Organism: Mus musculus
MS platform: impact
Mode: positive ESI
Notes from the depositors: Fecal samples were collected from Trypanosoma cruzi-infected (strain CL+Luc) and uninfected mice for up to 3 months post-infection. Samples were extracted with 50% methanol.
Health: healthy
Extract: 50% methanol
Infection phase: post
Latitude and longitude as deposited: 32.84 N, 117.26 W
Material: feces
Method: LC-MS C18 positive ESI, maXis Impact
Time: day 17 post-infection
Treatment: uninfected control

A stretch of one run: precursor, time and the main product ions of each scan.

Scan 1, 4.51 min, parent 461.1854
|| Ion m/z || rel_int ||
|| 120.085 || 6 ||
|| 130.056 || 6 ||
|| 137.064 || 20 ||
|| 228.050 || 5 ||
|| 250.144 || 7 ||
|| 304.190 || 8 ||
|| 323.100 || 9 ||
|| 364.145 || 11 ||
|| 372.154 || 11 ||
|| 373.153 || 14 ||
|| 373.654 || 5 ||
|| 384.156 || 11 ||
|| 384.654 || 6 ||
|| 393.158 || 7 ||
|| 393.662 || 6 ||
|| 459.237 || 6 ||
|| 459.285 || 8 ||
|| 461.187 || 100 ||

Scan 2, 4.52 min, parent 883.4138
|| Ion m/z || rel_int ||
|| 250.147 || 8 ||
|| 267.174 || 5 ||
|| 315.137 || 13 ||
|| 323.095 || 65 ||
|| 324.098 || 15 ||
|| 422.162 || 15 ||
|| 423.164 || 5 ||
|| 437.172 || 8 ||
|| 439.188 || 48 ||
|| 440.193 || 14 ||
|| 493.201 || 10 ||
|| 589.258 || 18 ||
|| 590.261 || 7 ||
|| 615.235 || 7 ||
|| 617.251 || 100 ||
|| 618.254 || 40 ||
|| 619.258 || 11 ||
|| 883.410 || 9 ||

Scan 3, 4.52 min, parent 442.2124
|| Ion m/z || rel_int ||
|| 124.080 || 11 ||
|| 131.075 || 19 ||
|| 137.064 || 100 ||
|| 138.066 || 19 ||
|| 145.033 || 22 ||
|| 177.059 || 57 ||
|| 179.074 || 13 ||
|| 201.059 || 12 ||
|| 206.120 || 13 ||
|| 250.148 || 51 ||
|| 267.177 || 18 ||
|| 315.171 || 12 ||
|| 323.094 || 41 ||
|| 324.095 || 18 ||
|| 353.250 || 18 ||
|| 375.237 || 30 ||
|| 422.163 || 27 ||
|| 439.188 || 22 ||

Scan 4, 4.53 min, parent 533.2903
|| Ion m/z || rel_int ||
|| 85.033 || 13 ||
|| 109.105 || 7 ||
|| 126.028 || 29 ||
|| 130.091 || 11 ||
|| 144.107 || 10 ||
|| 148.011 || 10 ||
|| 163.117 || 7 ||
|| 203.089 || 10 ||
|| 211.151 || 9 ||
|| 247.174 || 23 ||
|| 369.196 || 11 ||
|| 372.184 || 10 ||
|| 407.291 || 10 ||
|| 408.277 || 62 ||
|| 409.280 || 14 ||
|| 531.291 || 34 ||
|| 531.325 || 24 ||
|| 533.291 || 100 ||

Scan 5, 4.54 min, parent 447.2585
|| Ion m/z || rel_int ||
|| 110.076 || 5 ||
|| 124.080 || 5 ||
|| 134.032 || 3 ||
|| 136.068 || 3 ||
|| 137.065 || 3 ||
|| 140.111 || 4 ||
|| 145.106 || 2 ||
|| 156.082 || 3 ||
|| 253.194 || 3 ||
|| 293.217 || 2 ||
|| 351.191 || 4 ||
|| 369.197 || 4 ||
|| 375.238 || 100 ||
|| 376.242 || 22 ||
|| 377.243 || 2 ||
|| 445.258 || 4 ||
|| 447.260 || 90 ||

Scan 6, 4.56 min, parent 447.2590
|| Ion m/z || rel_int ||
|| 110.077 || 2 ||
|| 124.080 || 4 ||
|| 136.067 || 2 ||
|| 140.112 || 2 ||
|| 253.197 || 3 ||
|| 351.188 || 4 ||
|| 369.197 || 4 ||
|| 375.238 || 100 ||
|| 376.242 || 21 ||
|| 377.245 || 2 ||
|| 445.257 || 3 ||
|| 447.259 || 88 ||

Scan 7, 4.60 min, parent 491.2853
|| Ion m/z || rel_int ||
|| 86.104 || 3 ||
|| 116.077 || 3 ||
|| 120.085 || 4 ||
|| 126.027 || 4 ||
|| 209.136 || 7 ||
|| 233.168 || 6 ||
|| 247.087 || 3 ||
|| 261.163 || 4 ||
|| 333.223 || 3 ||
|| 351.188 || 8 ||
|| 351.234 || 3 ||
|| 369.199 || 9 ||
|| 419.263 || 67 ||
|| 420.266 || 16 ||
|| 421.267 || 3 ||
|| 476.246 || 2 ||
|| 489.321 || 3 ||
|| 491.284 || 100 ||

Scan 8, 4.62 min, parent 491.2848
|| Ion m/z || rel_int ||
|| 86.103 || 2 ||
|| 120.086 || 3 ||
|| 209.136 || 3 ||
|| 233.168 || 5 ||
|| 261.164 || 3 ||
|| 333.179 || 2 ||
|| 333.221 || 2 ||
|| 351.187 || 7 ||
|| 352.195 || 2 ||
|| 367.136 || 2 ||
|| 369.198 || 7 ||
|| 387.209 || 2 ||
|| 419.264 || 75 ||
|| 420.267 || 19 ||
|| 421.271 || 2 ||
|| 476.249 || 2 ||
|| 489.318 || 3 ||
|| 491.285 || 100 ||

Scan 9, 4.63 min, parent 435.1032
|| Ion m/z || rel_int ||
|| 121.108 || 3 ||
|| 124.044 || 3 ||
|| 133.106 || 3 ||
|| 145.106 || 4 ||
|| 147.121 || 3 ||
|| 164.077 || 2 ||
|| 188.038 || 4 ||
|| 228.052 || 100 ||
|| 229.059 || 96 ||
|| 230.063 || 18 ||
|| 231.057 || 4 ||
|| 293.214 || 2 ||
|| 309.128 || 2 ||
|| 351.184 || 3 ||
|| 397.311 || 3 ||
|| 417.093 || 5 ||
|| 433.258 || 2 ||
|| 435.103 || 15 ||

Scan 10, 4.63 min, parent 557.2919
|| Ion m/z || rel_int ||
|| 126.028 || 10 ||
|| 144.107 || 11 ||
|| 148.008 || 58 ||
|| 192.107 || 26 ||
|| 267.173 || 6 ||
|| 288.197 || 12 ||
|| 305.190 || 9 ||
|| 372.217 || 6 ||
|| 373.201 || 17 ||
|| 396.184 || 13 ||
|| 428.209 || 9 ||
|| 432.277 || 23 ||
|| 433.281 || 8 ||
|| 498.215 || 24 ||
|| 499.217 || 6 ||
|| 554.249 || 38 ||
|| 555.252 || 17 ||
|| 557.290 || 100 ||

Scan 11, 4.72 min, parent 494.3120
|| Ion m/z || rel_int ||
|| 136.080 || 22 ||
|| 165.058 || 25 ||
|| 174.097 || 25 ||
|| 245.158 || 61 ||
|| 258.188 || 61 ||
|| 277.219 || 21 ||
|| 287.166 || 100 ||
|| 288.171 || 21 ||
|| 304.194 || 38 ||
|| 312.198 || 92 ||
|| 313.183 || 33 ||
|| 330.209 || 47 ||
|| 349.172 || 21 ||
|| 376.215 || 29 ||
|| 395.264 || 20 ||
|| 419.265 || 46 ||
|| 491.284 || 46 ||
|| 492.290 || 29 ||

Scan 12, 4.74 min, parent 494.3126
|| Ion m/z || rel_int ||
|| 136.080 || 14 ||
|| 165.059 || 13 ||
|| 203.073 || 14 ||
|| 245.157 || 30 ||
|| 258.189 || 25 ||
|| 287.168 || 39 ||
|| 304.193 || 14 ||
|| 312.199 || 100 ||
|| 313.186 || 37 ||
|| 330.209 || 65 ||
|| 331.210 || 13 ||
|| 349.172 || 13 ||
|| 376.213 || 23 ||
|| 395.264 || 13 ||
|| 412.288 || 16 ||
|| 419.263 || 21 ||
|| 491.284 || 20 ||
|| 492.291 || 13 ||

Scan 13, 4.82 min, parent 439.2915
|| Ion m/z || rel_int ||
|| 85.034 || 38 ||
|| 103.080 || 22 ||
|| 123.049 || 85 ||
|| 124.052 || 10 ||
|| 131.076 || 100 ||
|| 132.079 || 10 ||
|| 137.066 || 18 ||
|| 144.051 || 9 ||
|| 144.107 || 17 ||
|| 145.105 || 9 ||
|| 163.080 || 15 ||
|| 231.119 || 12 ||
|| 249.190 || 18 ||
|| 277.183 || 77 ||
|| 278.185 || 16 ||
|| 379.212 || 17 ||
|| 437.256 || 8 ||
|| 439.291 || 25 ||

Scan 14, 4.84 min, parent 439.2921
|| Ion m/z || rel_int ||
|| 85.034 || 20 ||
|| 103.080 || 27 ||
|| 117.096 || 11 ||
|| 123.049 || 37 ||
|| 131.075 || 100 ||
|| 132.078 || 14 ||
|| 137.064 || 56 ||
|| 151.081 || 8 ||
|| 163.080 || 8 ||
|| 175.138 || 7 ||
|| 177.059 || 10 ||
|| 249.188 || 8 ||
|| 267.172 || 9 ||
|| 277.184 || 25 ||
|| 278.186 || 9 ||
|| 308.068 || 29 ||
|| 351.091 || 26 ||
|| 439.286 || 10 ||

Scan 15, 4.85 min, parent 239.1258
|| Ion m/z || rel_int ||
|| 105.044 || 10 ||
|| 110.077 || 7 ||
|| 112.996 || 9 ||
|| 114.048 || 13 ||
|| 115.012 || 9 ||
|| 125.060 || 29 ||
|| 131.006 || 18 ||
|| 133.021 || 34 ||
|| 133.056 || 9 ||
|| 134.064 || 38 ||
|| 145.074 || 14 ||
|| 149.018 || 9 ||
|| 151.033 || 28 ||
|| 154.079 || 100 ||
|| 174.096 || 93 ||
|| 191.063 || 21 ||
|| 203.116 || 36 ||
|| 209.072 || 26 ||

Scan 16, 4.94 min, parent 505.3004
|| Ion m/z || rel_int ||
|| 109.106 || 1 ||
|| 133.104 || 1 ||
|| 147.121 || 1 ||
|| 157.102 || 1 ||
|| 159.121 || 1 ||
|| 189.129 || 1 ||
|| 351.190 || 1 ||
|| 355.264 || 3 ||
|| 369.199 || 2 ||
|| 433.186 || 1 ||
|| 433.280 || 46 ||
|| 434.284 || 11 ||
|| 435.287 || 3 ||
|| 447.295 || 4 ||
|| 448.301 || 1 ||
|| 485.284 || 1 ||
|| 503.293 || 3 ||
|| 505.301 || 100 ||

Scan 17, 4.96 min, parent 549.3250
|| Ion m/z || rel_int ||
|| 109.106 || 1 ||
|| 133.105 || 1 ||
|| 137.062 || 1 ||
|| 159.120 || 2 ||
|| 267.171 || 1 ||
|| 381.318 || 2 ||
|| 399.329 || 1 ||
|| 411.295 || 1 ||
|| 430.301 || 2 ||
|| 455.314 || 3 ||
|| 477.306 || 33 ||
|| 478.308 || 9 ||
|| 479.309 || 1 ||
|| 491.318 || 1 ||
|| 529.351 || 1 ||
|| 546.319 || 3 ||
|| 547.360 || 16 ||
|| 549.326 || 100 ||

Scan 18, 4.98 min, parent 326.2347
|| Ion m/z || rel_int ||
|| 79.060 || 9 ||
|| 81.075 || 8 ||
|| 83.055 || 9 ||
|| 86.102 || 58 ||
|| 91.059 || 12 ||
|| 93.076 || 29 ||
|| 105.074 || 10 ||
|| 107.090 || 16 ||
|| 131.091 || 15 ||
|| 132.106 || 33 ||
|| 133.106 || 52 ||
|| 135.085 || 11 ||
|| 135.122 || 32 ||
|| 149.137 || 30 ||
|| 151.116 || 14 ||
|| 159.122 || 19 ||
|| 177.131 || 19 ||
|| 324.235 || 100 ||

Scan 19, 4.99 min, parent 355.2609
|| Ion m/z || rel_int ||
|| 105.075 || 24 ||
|| 107.091 || 19 ||
|| 119.090 || 20 ||
|| 121.105 || 17 ||
|| 131.091 || 20 ||
|| 133.106 || 30 ||
|| 135.121 || 20 ||
|| 145.105 || 27 ||
|| 147.122 || 25 ||
|| 157.105 || 16 ||
|| 159.121 || 71 ||
|| 161.137 || 34 ||
|| 173.136 || 25 ||
|| 185.137 || 29 ||
|| 199.152 || 24 ||
|| 213.167 || 26 ||
|| 227.182 || 15 ||
|| 355.264 || 100 ||

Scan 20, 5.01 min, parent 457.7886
|| Ion m/z || rel_int ||
|| 121.106 || 4 ||
|| 131.076 || 5 ||
|| 133.105 || 4 ||
|| 135.120 || 5 ||
|| 149.100 || 17 ||
|| 159.121 || 5 ||
|| 351.186 || 9 ||
|| 355.265 || 10 ||
|| 369.194 || 5 ||
|| 387.235 || 7 ||
|| 389.252 || 100 ||
|| 390.258 || 10 ||
|| 413.258 || 5 ||
|| 427.193 || 5 ||
|| 431.264 || 7 ||
|| 445.204 || 5 ||
|| 447.244 || 6 ||
|| 455.266 || 4 ||

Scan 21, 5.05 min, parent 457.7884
|| Ion m/z || rel_int ||
|| 81.078 || 5 ||
|| 93.076 || 5 ||
|| 109.106 || 5 ||
|| 131.074 || 7 ||
|| 135.121 || 5 ||
|| 147.122 || 5 ||
|| 149.100 || 15 ||
|| 159.120 || 6 ||
|| 203.148 || 5 ||
|| 247.087 || 8 ||
|| 333.176 || 7 ||
|| 351.187 || 14 ||
|| 355.265 || 8 ||
|| 369.197 || 6 ||
|| 389.253 || 100 ||
|| 390.255 || 11 ||
|| 447.248 || 8 ||
|| 455.261 || 5 ||

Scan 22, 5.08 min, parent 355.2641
|| Ion m/z || rel_int ||
|| 107.091 || 30 ||
|| 119.090 || 33 ||
|| 131.090 || 29 ||
|| 133.106 || 29 ||
|| 135.120 || 31 ||
|| 143.091 || 38 ||
|| 145.106 || 64 ||
|| 147.121 || 50 ||
|| 157.107 || 37 ||
|| 159.121 || 75 ||
|| 161.136 || 31 ||
|| 183.119 || 29 ||
|| 185.138 || 30 ||
|| 199.152 || 43 ||
|| 227.146 || 31 ||
|| 245.157 || 35 ||
|| 353.235 || 59 ||
|| 355.261 || 100 ||

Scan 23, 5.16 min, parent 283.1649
|| Ion m/z || rel_int ||
|| 81.077 || 12 ||
|| 95.091 || 15 ||
|| 105.074 || 11 ||
|| 107.091 || 11 ||
|| 119.090 || 10 ||
|| 145.106 || 12 ||
|| 159.121 || 21 ||
|| 161.137 || 11 ||
|| 190.098 || 14 ||
|| 196.098 || 21 ||
|| 197.111 || 10 ||
|| 200.119 || 18 ||
|| 206.118 || 33 ||
|| 215.123 || 73 ||
|| 224.129 || 100 ||
|| 233.134 || 36 ||
|| 269.111 || 9 ||
|| 271.124 || 10 ||

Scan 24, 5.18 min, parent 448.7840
|| Ion m/z || rel_int ||
|| 121.107 || 7 ||
|| 124.080 || 15 ||
|| 133.106 || 6 ||
|| 135.120 || 7 ||
|| 138.096 || 10 ||
|| 140.110 || 10 ||
|| 145.105 || 8 ||
|| 147.121 || 10 ||
|| 159.120 || 15 ||
|| 195.141 || 6 ||
|| 253.195 || 10 ||
|| 355.265 || 33 ||
|| 356.270 || 8 ||
|| 411.223 || 12 ||
|| 429.233 || 32 ||
|| 430.235 || 8 ||
|| 446.274 || 11 ||
|| 447.243 || 100 ||

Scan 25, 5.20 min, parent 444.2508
|| Ion m/z || rel_int ||
|| 94.070 || 4 ||
|| 122.065 || 19 ||
|| 124.081 || 6 ||
|| 124.116 || 3 ||
|| 138.096 || 100 ||
|| 139.099 || 10 ||
|| 140.110 || 12 ||
|| 147.120 || 3 ||
|| 207.152 || 23 ||
|| 208.154 || 3 ||
|| 233.168 || 3 ||
|| 235.147 || 7 ||
|| 251.178 || 53 ||
|| 252.182 || 13 ||
|| 253.191 || 4 ||
|| 279.175 || 7 ||
|| 429.230 || 5 ||
|| 444.251 || 18 ||

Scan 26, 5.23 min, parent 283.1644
|| Ion m/z || rel_int ||
|| 105.073 || 10 ||
|| 107.091 || 16 ||
|| 119.091 || 11 ||
|| 145.106 || 13 ||
|| 147.121 || 11 ||
|| 157.108 || 10 ||
|| 159.121 || 20 ||
|| 161.136 || 14 ||
|| 190.100 || 15 ||
|| 191.108 || 10 ||
|| 196.099 || 14 ||
|| 197.112 || 13 ||
|| 200.118 || 11 ||
|| 206.119 || 33 ||
|| 215.124 || 79 ||
|| 224.128 || 100 ||
|| 233.133 || 31 ||
|| 269.110 || 12 ||

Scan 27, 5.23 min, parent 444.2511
|| Ion m/z || rel_int ||
|| 122.065 || 19 ||
|| 124.082 || 7 ||
|| 138.096 || 100 ||
|| 139.100 || 17 ||
|| 140.111 || 19 ||
|| 149.100 || 13 ||
|| 159.121 || 8 ||
|| 175.118 || 7 ||
|| 207.152 || 19 ||
|| 251.178 || 44 ||
|| 252.182 || 10 ||
|| 279.176 || 12 ||
|| 335.189 || 10 ||
|| 336.197 || 15 ||
|| 353.200 || 12 ||
|| 354.207 || 11 ||
|| 441.247 || 8 ||
|| 444.249 || 27 ||

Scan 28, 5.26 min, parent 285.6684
|| Ion m/z || rel_int ||
|| 81.076 || 10 ||
|| 95.090 || 16 ||
|| 121.105 || 9 ||
|| 133.105 || 11 ||
|| 145.105 || 12 ||
|| 147.122 || 11 ||
|| 159.122 || 20 ||
|| 161.136 || 9 ||
|| 190.098 || 10 ||
|| 196.097 || 10 ||
|| 196.114 || 9 ||
|| 197.113 || 12 ||
|| 200.116 || 12 ||
|| 206.118 || 37 ||
|| 215.123 || 72 ||
|| 224.129 || 100 ||
|| 233.133 || 33 ||
|| 269.194 || 9 ||

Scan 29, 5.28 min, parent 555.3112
|| Ion m/z || rel_int ||
|| 85.034 || 12 ||
|| 91.059 || 3 ||
|| 105.075 || 5 ||
|| 119.090 || 10 ||
|| 122.032 || 8 ||
|| 130.055 || 20 ||
|| 130.090 || 5 ||
|| 133.107 || 5 ||
|| 144.106 || 15 ||
|| 147.120 || 4 ||
|| 160.046 || 3 ||
|| 164.041 || 7 ||
|| 183.071 || 4 ||
|| 189.167 || 18 ||
|| 333.209 || 13 ||
|| 426.265 || 4 ||
|| 553.298 || 7 ||
|| 555.313 || 100 ||

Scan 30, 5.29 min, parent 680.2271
|| Ion m/z || rel_int ||
|| 335.191 || 23 ||
|| 353.205 || 16 ||
|| 525.133 || 90 ||
|| 526.139 || 47 ||
|| 527.133 || 42 ||
|| 528.127 || 28 ||
|| 529.132 || 10 ||
|| 542.136 || 82 ||
|| 543.142 || 84 ||
|| 544.139 || 44 ||
|| 545.138 || 42 ||
|| 546.138 || 12 ||
|| 547.122 || 11 ||
|| 648.201 || 22 ||
|| 649.208 || 21 ||
|| 650.203 || 14 ||
|| 651.209 || 8 ||
|| 680.228 || 100 ||

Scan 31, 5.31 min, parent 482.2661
|| Ion m/z || rel_int ||
|| 86.102 || 8 ||
|| 120.086 || 3 ||
|| 158.101 || 13 ||
|| 160.081 || 5 ||
|| 169.138 || 7 ||
|| 176.111 || 36 ||
|| 177.114 || 5 ||
|| 188.147 || 14 ||
|| 245.167 || 9 ||
|| 279.174 || 5 ||
|| 289.193 || 34 ||
|| 290.196 || 7 ||
|| 317.181 || 27 ||
|| 318.187 || 5 ||
|| 335.192 || 100 ||
|| 336.195 || 16 ||
|| 353.202 || 74 ||
|| 354.207 || 13 ||

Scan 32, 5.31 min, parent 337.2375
|| Ion m/z || rel_int ||
|| 105.076 || 4 ||
|| 109.107 || 5 ||
|| 110.979 || 4 ||
|| 121.104 || 5 ||
|| 123.049 || 13 ||
|| 123.124 || 6 ||
|| 128.993 || 5 ||
|| 135.120 || 5 ||
|| 137.066 || 5 ||
|| 147.005 || 4 ||
|| 149.064 || 8 ||
|| 163.079 || 6 ||
|| 185.101 || 4 ||
|| 190.054 || 4 ||
|| 317.181 || 25 ||
|| 318.182 || 6 ||
|| 335.192 || 100 ||
|| 337.233 || 13 ||

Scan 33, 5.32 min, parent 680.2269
|| Ion m/z || rel_int ||
|| 335.191 || 48 ||
|| 353.202 || 43 ||
|| 354.203 || 14 ||
|| 525.133 || 94 ||
|| 526.138 || 60 ||
|| 527.133 || 54 ||
|| 528.123 || 27 ||
|| 542.138 || 97 ||
|| 543.142 || 85 ||
|| 544.138 || 58 ||
|| 545.137 || 47 ||
|| 546.131 || 14 ||
|| 547.121 || 12 ||
|| 648.206 || 26 ||
|| 649.201 || 16 ||
|| 650.203 || 14 ||
|| 651.194 || 11 ||
|| 680.227 || 100 ||

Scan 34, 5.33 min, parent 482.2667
|| Ion m/z || rel_int ||
|| 86.102 || 4 ||
|| 158.101 || 7 ||
|| 160.080 || 3 ||
|| 169.138 || 5 ||
|| 176.111 || 16 ||
|| 177.112 || 2 ||
|| 188.148 || 8 ||
|| 241.157 || 4 ||
|| 245.169 || 5 ||
|| 279.175 || 3 ||
|| 289.195 || 14 ||
|| 290.194 || 2 ||
|| 317.182 || 22 ||
|| 318.185 || 5 ||
|| 335.192 || 100 ||
|| 336.196 || 17 ||
|| 353.203 || 77 ||
|| 354.205 || 12 ||

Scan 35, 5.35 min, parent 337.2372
|| Ion m/z || rel_int ||
|| 91.058 || 6 ||
|| 123.047 || 8 ||
|| 133.105 || 7 ||
|| 161.061 || 6 ||
|| 165.095 || 15 ||
|| 179.022 || 6 ||
|| 185.131 || 8 ||
|| 190.056 || 7 ||
|| 263.100 || 6 ||
|| 296.137 || 10 ||
|| 301.182 || 7 ||
|| 317.181 || 24 ||
|| 335.192 || 100 ||

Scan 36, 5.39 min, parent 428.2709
|| Ion m/z || rel_int ||
|| 85.034 || 8 ||
|| 107.091 || 5 ||
|| 119.091 || 4 ||
|| 145.106 || 7 ||
|| 147.122 || 9 ||
|| 159.122 || 7 ||
|| 161.137 || 5 ||
|| 199.153 || 5 ||
|| 213.168 || 8 ||
|| 245.158 || 9 ||
|| 247.173 || 7 ||
|| 261.188 || 6 ||
|| 287.222 || 5 ||
|| 337.256 || 6 ||
|| 355.266 || 100 ||
|| 356.269 || 23 ||
|| 373.276 || 20 ||
|| 411.222 || 9 ||

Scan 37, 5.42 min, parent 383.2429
|| Ion m/z || rel_int ||
|| 95.092 || 4 ||
|| 135.086 || 5 ||
|| 145.107 || 4 ||
|| 147.121 || 4 ||
|| 149.102 || 4 ||
|| 151.080 || 11 ||
|| 163.078 || 14 ||
|| 191.111 || 4 ||
|| 275.203 || 12 ||
|| 346.277 || 23 ||
|| 348.291 || 4 ||
|| 350.308 || 35 ||
|| 351.311 || 4 ||
|| 363.304 || 17 ||
|| 367.335 || 15 ||
|| 381.263 || 4 ||
|| 381.311 || 6 ||
|| 383.242 || 100 ||

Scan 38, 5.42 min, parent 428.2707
|| Ion m/z || rel_int ||
|| 85.034 || 11 ||
|| 135.122 || 6 ||
|| 145.106 || 9 ||
|| 147.122 || 9 ||
|| 159.121 || 7 ||
|| 161.137 || 6 ||
|| 173.136 || 5 ||
|| 213.166 || 9 ||
|| 227.186 || 7 ||
|| 245.157 || 5 ||
|| 247.173 || 7 ||
|| 273.190 || 5 ||
|| 337.254 || 6 ||
|| 355.265 || 100 ||
|| 356.268 || 25 ||
|| 357.274 || 5 ||
|| 373.276 || 13 ||
|| 411.221 || 7 ||

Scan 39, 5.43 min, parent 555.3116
|| Ion m/z || rel_int ||
|| 85.034 || 19 ||
|| 119.090 || 6 ||
|| 122.032 || 6 ||
|| 130.092 || 16 ||
|| 131.075 || 5 ||
|| 133.106 || 5 ||
|| 144.107 || 15 ||
|| 164.041 || 5 ||
|| 183.070 || 6 ||
|| 189.166 || 9 ||
|| 203.184 || 6 ||
|| 274.115 || 7 ||
|| 277.090 || 4 ||
|| 333.209 || 21 ||
|| 334.213 || 6 ||
|| 394.299 || 5 ||
|| 426.268 || 5 ||
|| 555.312 || 100 ||

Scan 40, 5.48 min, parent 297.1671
|| Ion m/z || rel_int ||
|| 93.075 || 6 ||
|| 107.090 || 5 ||
|| 123.049 || 100 ||
|| 124.051 || 9 ||
|| 125.059 || 8 ||
|| 134.065 || 7 ||
|| 137.063 || 5 ||
|| 145.074 || 8 ||
|| 153.071 || 8 ||
|| 154.079 || 20 ||
|| 160.061 || 7 ||
|| 163.078 || 8 ||
|| 174.095 || 51 ||
|| 191.064 || 9 ||
|| 202.105 || 5 ||
|| 203.117 || 48 ||
|| 232.138 || 11 ||
|| 249.103 || 8 ||

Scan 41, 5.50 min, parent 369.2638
|| Ion m/z || rel_int ||
|| 105.076 || 3 ||
|| 107.092 || 3 ||
|| 119.089 || 5 ||
|| 121.106 || 3 ||
|| 131.093 || 4 ||
|| 133.107 || 5 ||
|| 145.106 || 6 ||
|| 147.125 || 3 ||
|| 149.101 || 4 ||
|| 159.121 || 7 ||
|| 199.154 || 4 ||
|| 209.134 || 3 ||
|| 213.168 || 3 ||
|| 227.184 || 3 ||
|| 349.326 || 4 ||
|| 355.268 || 20 ||
|| 367.249 || 6 ||
|| 369.264 || 100 ||

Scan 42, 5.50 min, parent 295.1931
|| Ion m/z || rel_int ||
|| 107.092 || 5 ||
|| 123.049 || 100 ||
|| 124.053 || 5 ||
|| 133.024 || 5 ||
|| 134.066 || 5 ||
|| 137.064 || 6 ||
|| 149.065 || 4 ||
|| 154.080 || 10 ||
|| 163.078 || 9 ||
|| 174.097 || 21 ||
|| 191.063 || 6 ||
|| 203.115 || 26 ||
|| 209.075 || 5 ||
|| 224.127 || 8 ||
|| 232.138 || 6 ||
|| 249.103 || 7 ||
|| 261.158 || 5 ||
|| 277.184 || 6 ||

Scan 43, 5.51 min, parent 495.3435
|| Ion m/z || rel_int ||
|| 84.088 || 14 ||
|| 128.075 || 15 ||
|| 128.111 || 12 ||
|| 130.091 || 18 ||
|| 149.102 || 15 ||
|| 183.189 || 38 ||
|| 210.151 || 12 ||
|| 255.174 || 100 ||
|| 256.178 || 13 ||
|| 320.227 || 17 ||
|| 331.230 || 17 ||
|| 334.244 || 11 ||
|| 432.314 || 18 ||
|| 447.245 || 12 ||
|| 465.254 || 19 ||
|| 477.335 || 37 ||
|| 492.333 || 15 ||
|| 495.344 || 33 ||

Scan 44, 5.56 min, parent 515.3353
|| Ion m/z || rel_int ||
|| 184.080 || 5 ||
|| 195.104 || 5 ||
|| 370.138 || 2 ||
|| 395.230 || 2 ||
|| 413.238 || 8 ||
|| 429.228 || 3 ||
|| 431.250 || 15 ||
|| 432.256 || 3 ||
|| 447.244 || 5 ||
|| 447.296 || 2 ||
|| 449.260 || 28 ||
|| 450.263 || 5 ||
|| 465.252 || 11 ||
|| 467.270 || 23 ||
|| 468.269 || 5 ||
|| 512.307 || 2 ||
|| 513.320 || 15 ||
|| 515.336 || 100 ||

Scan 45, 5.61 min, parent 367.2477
|| Ion m/z || rel_int ||
|| 72.088 || 4 ||
|| 79.063 || 3 ||
|| 119.088 || 4 ||
|| 121.106 || 3 ||
|| 133.105 || 4 ||
|| 135.122 || 3 ||
|| 145.101 || 3 ||
|| 147.122 || 4 ||
|| 228.053 || 3 ||
|| 334.321 || 4 ||
|| 348.294 || 17 ||
|| 349.301 || 4 ||
|| 351.187 || 3 ||
|| 351.338 || 3 ||
|| 365.233 || 6 ||
|| 365.268 || 16 ||
|| 365.315 || 3 ||
|| 367.246 || 100 ||

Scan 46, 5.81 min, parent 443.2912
|| Ion m/z || rel_int ||
|| 85.035 || 19 ||
|| 109.105 || 5 ||
|| 119.093 || 3 ||
|| 121.107 || 3 ||
|| 123.120 || 3 ||
|| 133.105 || 3 ||
|| 144.105 || 4 ||
|| 145.108 || 3 ||
|| 147.120 || 4 ||
|| 149.102 || 11 ||
|| 153.105 || 4 ||
|| 161.137 || 3 ||
|| 189.133 || 4 ||
|| 235.110 || 4 ||
|| 335.191 || 3 ||
|| 427.286 || 3 ||
|| 441.278 || 5 ||
|| 443.291 || 100 ||

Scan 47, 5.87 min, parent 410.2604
|| Ion m/z || rel_int ||
|| 95.091 || 24 ||
|| 105.076 || 29 ||
|| 107.092 || 23 ||
|| 133.107 || 35 ||
|| 145.106 || 51 ||
|| 149.138 || 24 ||
|| 159.122 || 38 ||
|| 199.150 || 22 ||
|| 215.181 || 32 ||
|| 237.163 || 23 ||
|| 309.258 || 100 ||
|| 310.258 || 29 ||
|| 335.187 || 31 ||
|| 337.255 || 43 ||
|| 353.201 || 25 ||
|| 355.265 || 73 ||
|| 356.266 || 32 ||
|| 373.275 || 22 ||

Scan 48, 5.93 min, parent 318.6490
|| Ion m/z || rel_int ||
|| 91.060 || 11 ||
|| 107.090 || 14 ||
|| 119.090 || 10 ||
|| 145.105 || 20 ||
|| 147.122 || 17 ||
|| 159.123 || 14 ||
|| 202.022 || 15 ||
|| 204.000 || 40 ||
|| 220.034 || 13 ||
|| 222.010 || 46 ||
|| 238.044 || 27 ||
|| 240.023 || 21 ||
|| 246.011 || 21 ||
|| 254.038 || 12 ||
|| 256.052 || 17 ||
|| 264.021 || 54 ||
|| 282.032 || 100 ||
|| 300.040 || 20 ||

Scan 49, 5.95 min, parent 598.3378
|| Ion m/z || rel_int ||
|| 146.065 || 55 ||
|| 147.068 || 5 ||
|| 162.059 || 94 ||
|| 163.062 || 9 ||
|| 190.054 || 70 ||
|| 191.057 || 9 ||
|| 199.151 || 3 ||
|| 208.064 || 100 ||
|| 209.068 || 11 ||
|| 213.168 || 3 ||
|| 227.149 || 3 ||
|| 245.158 || 5 ||
|| 273.186 || 4 ||
|| 337.255 || 4 ||
|| 355.266 || 87 ||
|| 356.269 || 21 ||
|| 462.270 || 5 ||
|| 463.280 || 3 ||

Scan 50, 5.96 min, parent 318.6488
|| Ion m/z || rel_int ||
|| 95.090 || 12 ||
|| 107.090 || 14 ||
|| 145.106 || 27 ||
|| 146.066 || 15 ||
|| 147.121 || 19 ||
|| 159.122 || 22 ||
|| 202.022 || 17 ||
|| 204.001 || 43 ||
|| 213.171 || 12 ||
|| 220.032 || 15 ||
|| 222.012 || 69 ||
|| 238.043 || 27 ||
|| 240.022 || 33 ||
|| 246.011 || 13 ||
|| 256.053 || 18 ||
|| 264.022 || 60 ||
|| 282.031 || 100 ||
|| 300.043 || 19 ||

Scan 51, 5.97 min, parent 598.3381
|| Ion m/z || rel_int ||
|| 146.065 || 97 ||
|| 147.067 || 10 ||
|| 147.121 || 4 ||
|| 162.059 || 70 ||
|| 163.063 || 6 ||
|| 190.053 || 76 ||
|| 191.057 || 10 ||
|| 199.152 || 4 ||
|| 208.064 || 90 ||
|| 209.067 || 11 ||
|| 227.145 || 4 ||
|| 245.156 || 7 ||
|| 273.188 || 3 ||
|| 337.254 || 7 ||
|| 355.266 || 100 ||
|| 356.269 || 27 ||
|| 373.276 || 5 ||
|| 462.269 || 5 ||

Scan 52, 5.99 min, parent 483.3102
|| Ion m/z || rel_int ||
|| 81.076 || 4 ||
|| 149.100 || 13 ||
|| 189.132 || 7 ||
|| 203.147 || 5 ||
|| 299.142 || 11 ||
|| 333.242 || 9 ||
|| 335.192 || 12 ||
|| 336.194 || 4 ||
|| 343.128 || 5 ||
|| 353.204 || 15 ||
|| 408.195 || 4 ||
|| 460.200 || 5 ||
|| 467.205 || 16 ||
|| 468.212 || 5 ||
|| 478.217 || 7 ||
|| 479.214 || 4 ||
|| 481.291 || 9 ||
|| 483.308 || 100 ||

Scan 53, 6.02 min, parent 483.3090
|| Ion m/z || rel_int ||
|| 149.101 || 32 ||
|| 150.105 || 6 ||
|| 189.131 || 12 ||
|| 203.056 || 6 ||
|| 299.143 || 10 ||
|| 333.245 || 9 ||
|| 335.192 || 21 ||
|| 343.128 || 6 ||
|| 353.205 || 16 ||
|| 354.202 || 6 ||
|| 460.209 || 6 ||
|| 465.297 || 7 ||
|| 467.207 || 23 ||
|| 468.217 || 6 ||
|| 478.213 || 9 ||
|| 480.354 || 6 ||
|| 481.287 || 22 ||
|| 483.308 || 100 ||

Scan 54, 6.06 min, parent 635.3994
|| Ion m/z || rel_int ||
|| 85.034 || 13 ||
|| 93.075 || 4 ||
|| 122.030 || 3 ||
|| 130.056 || 3 ||
|| 130.091 || 11 ||
|| 131.092 || 3 ||
|| 133.107 || 4 ||
|| 144.106 || 5 ||
|| 145.105 || 4 ||
|| 164.041 || 4 ||
|| 274.113 || 5 ||
|| 411.254 || 7 ||
|| 456.307 || 3 ||
|| 536.233 || 3 ||
|| 563.378 || 24 ||
|| 564.380 || 8 ||
|| 633.358 || 100 ||
|| 635.398 || 94 ||

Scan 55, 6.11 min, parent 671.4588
|| Ion m/z || rel_int ||
|| 85.072 || 5 ||
|| 103.080 || 22 ||
|| 117.095 || 10 ||
|| 131.075 || 100 ||
|| 132.077 || 11 ||
|| 175.136 || 4 ||
|| 189.116 || 7 ||
|| 247.171 || 4 ||
|| 277.224 || 5 ||
|| 335.223 || 5 ||
|| 357.281 || 15 ||
|| 358.283 || 5 ||
|| 360.251 || 4 ||
|| 361.220 || 4 ||
|| 362.266 || 5 ||
|| 390.235 || 5 ||
|| 668.480 || 4 ||
|| 669.378 || 4 ||

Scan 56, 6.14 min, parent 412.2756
|| Ion m/z || rel_int ||
|| 95.091 || 10 ||
|| 109.106 || 9 ||
|| 121.106 || 11 ||
|| 133.105 || 10 ||
|| 135.121 || 12 ||
|| 147.122 || 14 ||
|| 149.137 || 15 ||
|| 161.137 || 13 ||
|| 163.154 || 9 ||
|| 175.152 || 12 ||
|| 201.168 || 8 ||
|| 215.183 || 14 ||
|| 221.157 || 9 ||
|| 247.172 || 9 ||
|| 275.203 || 11 ||
|| 357.280 || 100 ||
|| 358.284 || 29 ||
|| 395.230 || 13 ||

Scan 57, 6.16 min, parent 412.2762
|| Ion m/z || rel_int ||
|| 109.106 || 10 ||
|| 133.106 || 10 ||
|| 135.121 || 20 ||
|| 147.121 || 15 ||
|| 149.138 || 13 ||
|| 159.123 || 9 ||
|| 161.138 || 14 ||
|| 175.153 || 12 ||
|| 215.185 || 12 ||
|| 243.214 || 8 ||
|| 247.173 || 16 ||
|| 249.188 || 8 ||
|| 261.188 || 12 ||
|| 275.205 || 10 ||
|| 321.259 || 8 ||
|| 357.282 || 100 ||
|| 358.286 || 23 ||
|| 395.225 || 8 ||

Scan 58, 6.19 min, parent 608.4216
|| Ion m/z || rel_int ||
|| 135.120 || 4 ||
|| 215.182 || 6 ||
|| 261.187 || 4 ||
|| 275.206 || 5 ||
|| 339.272 || 6 ||
|| 357.281 || 100 ||
|| 358.286 || 28 ||
|| 402.263 || 4 ||
|| 411.270 || 4 ||
|| 413.242 || 6 ||
|| 429.236 || 6 ||
|| 431.249 || 21 ||
|| 447.244 || 17 ||
|| 449.261 || 39 ||
|| 450.263 || 10 ||
|| 465.254 || 6 ||
|| 467.270 || 20 ||
|| 468.271 || 6 ||

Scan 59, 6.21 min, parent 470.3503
|| Ion m/z || rel_int ||
|| 85.034 || 48 ||
|| 95.090 || 7 ||
|| 109.106 || 7 ||
|| 121.106 || 16 ||
|| 133.105 || 7 ||
|| 135.122 || 17 ||
|| 144.107 || 11 ||
|| 147.121 || 8 ||
|| 149.137 || 7 ||
|| 259.208 || 7 ||
|| 277.219 || 32 ||
|| 278.223 || 10 ||
|| 361.238 || 8 ||
|| 379.250 || 10 ||
|| 431.251 || 7 ||
|| 449.256 || 6 ||
|| 468.279 || 8 ||
|| 470.349 || 100 ||

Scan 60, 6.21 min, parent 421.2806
|| Ion m/z || rel_int ||
|| 107.089 || 10 ||
|| 119.091 || 7 ||
|| 121.106 || 9 ||
|| 123.121 || 6 ||
|| 133.105 || 7 ||
|| 145.107 || 7 ||
|| 147.122 || 11 ||
|| 149.101 || 100 ||
|| 149.135 || 11 ||
|| 150.104 || 10 ||
|| 161.137 || 10 ||
|| 175.117 || 6 ||
|| 185.136 || 5 ||
|| 189.132 || 14 ||
|| 203.148 || 12 ||
|| 215.181 || 8 ||
|| 355.223 || 9 ||
|| 357.284 || 9 ||

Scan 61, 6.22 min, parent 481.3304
|| Ion m/z || rel_int ||
|| 147.120 || 1 ||
|| 149.100 || 3 ||
|| 189.131 || 1 ||
|| 191.109 || 3 ||
|| 306.282 || 29 ||
|| 307.286 || 10 ||
|| 308.288 || 1 ||
|| 313.217 || 3 ||
|| 314.222 || 1 ||
|| 341.212 || 3 ||
|| 397.277 || 10 ||
|| 398.279 || 4 ||
|| 432.251 || 2 ||
|| 437.266 || 6 ||
|| 449.259 || 1 ||
|| 450.264 || 2 ||
|| 463.316 || 2 ||
|| 481.330 || 100 ||

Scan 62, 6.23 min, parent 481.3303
|| Ion m/z || rel_int ||
|| 149.101 || 3 ||
|| 184.077 || 3 ||
|| 189.131 || 1 ||
|| 191.108 || 3 ||
|| 306.282 || 26 ||
|| 307.285 || 8 ||
|| 313.214 || 3 ||
|| 341.210 || 3 ||
|| 357.286 || 1 ||
|| 397.274 || 10 ||
|| 398.277 || 2 ||
|| 432.252 || 1 ||
|| 437.264 || 3 ||
|| 449.259 || 1 ||
|| 450.266 || 1 ||
|| 463.317 || 1 ||
|| 479.287 || 1 ||
|| 481.331 || 100 ||

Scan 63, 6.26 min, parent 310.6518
|| Ion m/z || rel_int ||
|| 105.075 || 9 ||
|| 107.092 || 7 ||
|| 123.049 || 26 ||
|| 145.106 || 10 ||
|| 147.122 || 8 ||
|| 184.010 || 9 ||
|| 186.026 || 10 ||
|| 202.021 || 17 ||
|| 204.038 || 11 ||
|| 220.032 || 28 ||
|| 222.047 || 18 ||
|| 230.015 || 17 ||
|| 238.043 || 36 ||
|| 240.056 || 20 ||
|| 248.028 || 42 ||
|| 266.036 || 100 ||
|| 267.040 || 9 ||
|| 284.047 || 14 ||

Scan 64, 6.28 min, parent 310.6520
|| Ion m/z || rel_int ||
|| 105.075 || 9 ||
|| 119.090 || 9 ||
|| 123.048 || 20 ||
|| 133.106 || 11 ||
|| 145.107 || 11 ||
|| 184.010 || 10 ||
|| 186.027 || 13 ||
|| 202.021 || 21 ||
|| 204.038 || 15 ||
|| 220.032 || 38 ||
|| 222.047 || 20 ||
|| 230.016 || 17 ||
|| 238.042 || 41 ||
|| 240.057 || 27 ||
|| 248.027 || 59 ||
|| 266.036 || 100 ||
|| 267.040 || 13 ||
|| 284.048 || 13 ||

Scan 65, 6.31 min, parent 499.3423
|| Ion m/z || rel_int ||
|| 81.076 || 1 ||
|| 95.091 || 1 ||
|| 333.245 || 4 ||
|| 355.231 || 1 ||
|| 461.295 || 6 ||
|| 461.797 || 3 ||
|| 479.312 || 1 ||
|| 496.317 || 1 ||
|| 497.192 || 1 ||
|| 497.321 || 39 ||
|| 497.806 || 7 ||
|| 499.342 || 100 ||

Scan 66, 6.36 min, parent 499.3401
|| Ion m/z || rel_int ||
|| 135.121 || 2 ||
|| 333.246 || 6 ||
|| 357.283 || 2 ||
|| 368.226 || 2 ||
|| 385.233 || 2 ||
|| 397.243 || 2 ||
|| 433.285 || 2 ||
|| 449.257 || 2 ||
|| 461.294 || 17 ||
|| 461.795 || 6 ||
|| 462.297 || 3 ||
|| 479.315 || 4 ||
|| 480.325 || 2 ||
|| 496.305 || 2 ||
|| 497.215 || 3 ||
|| 497.315 || 66 ||
|| 497.805 || 25 ||
|| 499.342 || 100 ||

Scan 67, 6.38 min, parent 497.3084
|| Ion m/z || rel_int ||
|| 131.076 || 6 ||
|| 149.137 || 7 ||
|| 184.077 || 9 ||
|| 203.057 || 5 ||
|| 333.244 || 12 ||
|| 335.191 || 12 ||
|| 349.209 || 5 ||
|| 353.200 || 10 ||
|| 357.281 || 5 ||
|| 367.218 || 26 ||
|| 368.224 || 6 ||
|| 385.228 || 10 ||
|| 449.258 || 7 ||
|| 457.234 || 7 ||
|| 461.294 || 15 ||
|| 461.802 || 8 ||
|| 495.308 || 45 ||
|| 497.314 || 100 ||

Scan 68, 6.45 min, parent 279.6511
|| Ion m/z || rel_int ||
|| 86.103 || 19 ||
|| 95.091 || 11 ||
|| 104.113 || 47 ||
|| 112.996 || 27 ||
|| 118.926 || 11 ||
|| 125.005 || 30 ||
|| 131.006 || 25 ||
|| 136.935 || 18 ||
|| 149.017 || 18 ||
|| 154.947 || 20 ||
|| 162.951 || 16 ||
|| 172.957 || 17 ||
|| 180.962 || 26 ||
|| 184.077 || 100 ||
|| 190.967 || 18 ||
|| 198.972 || 34 ||
|| 210.971 || 16 ||
|| 216.982 || 19 ||

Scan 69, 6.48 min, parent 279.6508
|| Ion m/z || rel_int ||
|| 86.103 || 18 ||
|| 95.091 || 14 ||
|| 104.112 || 59 ||
|| 112.996 || 24 ||
|| 118.924 || 17 ||
|| 125.005 || 30 ||
|| 131.007 || 25 ||
|| 136.936 || 28 ||
|| 149.016 || 16 ||
|| 154.946 || 17 ||
|| 162.950 || 21 ||
|| 172.957 || 16 ||
|| 180.962 || 33 ||
|| 184.078 || 100 ||
|| 190.966 || 16 ||
|| 198.971 || 30 ||
|| 216.983 || 18 ||
|| 228.980 || 16 ||

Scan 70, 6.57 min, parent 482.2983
|| Ion m/z || rel_int ||
|| 95.091 || 4 ||
|| 131.074 || 9 ||
|| 149.101 || 14 ||
|| 184.074 || 4 ||
|| 189.131 || 3 ||
|| 201.101 || 5 ||
|| 230.119 || 3 ||
|| 259.139 || 5 ||
|| 307.284 || 3 ||
|| 308.296 || 37 ||
|| 309.303 || 10 ||
|| 397.269 || 5 ||
|| 446.287 || 31 ||
|| 446.789 || 16 ||
|| 447.293 || 3 ||
|| 479.280 || 5 ||
|| 480.313 || 6 ||
|| 482.298 || 100 ||

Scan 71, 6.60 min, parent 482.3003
|| Ion m/z || rel_int ||
|| 119.092 || 4 ||
|| 131.073 || 8 ||
|| 149.100 || 10 ||
|| 149.137 || 4 ||
|| 161.140 || 6 ||
|| 189.129 || 5 ||
|| 201.098 || 8 ||
|| 308.296 || 64 ||
|| 309.300 || 15 ||
|| 315.235 || 9 ||
|| 397.274 || 4 ||
|| 446.286 || 13 ||
|| 446.791 || 15 ||
|| 447.291 || 5 ||
|| 479.277 || 5 ||
|| 479.316 || 5 ||
|| 480.279 || 6 ||
|| 482.300 || 100 ||

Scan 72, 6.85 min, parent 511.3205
|| Ion m/z || rel_int ||
|| 117.095 || 2 ||
|| 125.003 || 2 ||
|| 131.076 || 4 ||
|| 151.079 || 2 ||
|| 173.130 || 2 ||
|| 184.077 || 6 ||
|| 201.101 || 2 ||
|| 230.122 || 2 ||
|| 259.139 || 3 ||
|| 361.189 || 2 ||
|| 475.310 || 14 ||
|| 475.813 || 9 ||
|| 476.319 || 2 ||
|| 477.271 || 2 ||
|| 491.277 || 2 ||
|| 495.344 || 2 ||
|| 509.288 || 4 ||
|| 511.320 || 100 ||

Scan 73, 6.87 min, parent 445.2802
|| Ion m/z || rel_int ||
|| 93.075 || 5 ||
|| 107.090 || 5 ||
|| 149.102 || 24 ||
|| 151.080 || 7 ||
|| 153.073 || 6 ||
|| 165.092 || 7 ||
|| 174.091 || 6 ||
|| 181.084 || 9 ||
|| 189.129 || 13 ||
|| 194.110 || 8 ||
|| 201.100 || 13 ||
|| 201.132 || 6 ||
|| 223.132 || 6 ||
|| 230.122 || 7 ||
|| 409.273 || 28 ||
|| 409.770 || 13 ||
|| 425.341 || 5 ||
|| 445.281 || 100 ||

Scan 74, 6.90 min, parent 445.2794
|| Ion m/z || rel_int ||
|| 95.090 || 8 ||
|| 99.086 || 9 ||
|| 109.107 || 8 ||
|| 135.121 || 8 ||
|| 145.105 || 11 ||
|| 149.101 || 44 ||
|| 151.080 || 10 ||
|| 163.152 || 8 ||
|| 165.095 || 11 ||
|| 175.114 || 12 ||
|| 189.126 || 14 ||
|| 194.111 || 12 ||
|| 201.099 || 19 ||
|| 203.147 || 8 ||
|| 230.122 || 15 ||
|| 259.142 || 10 ||
|| 409.265 || 28 ||
|| 445.282 || 100 ||
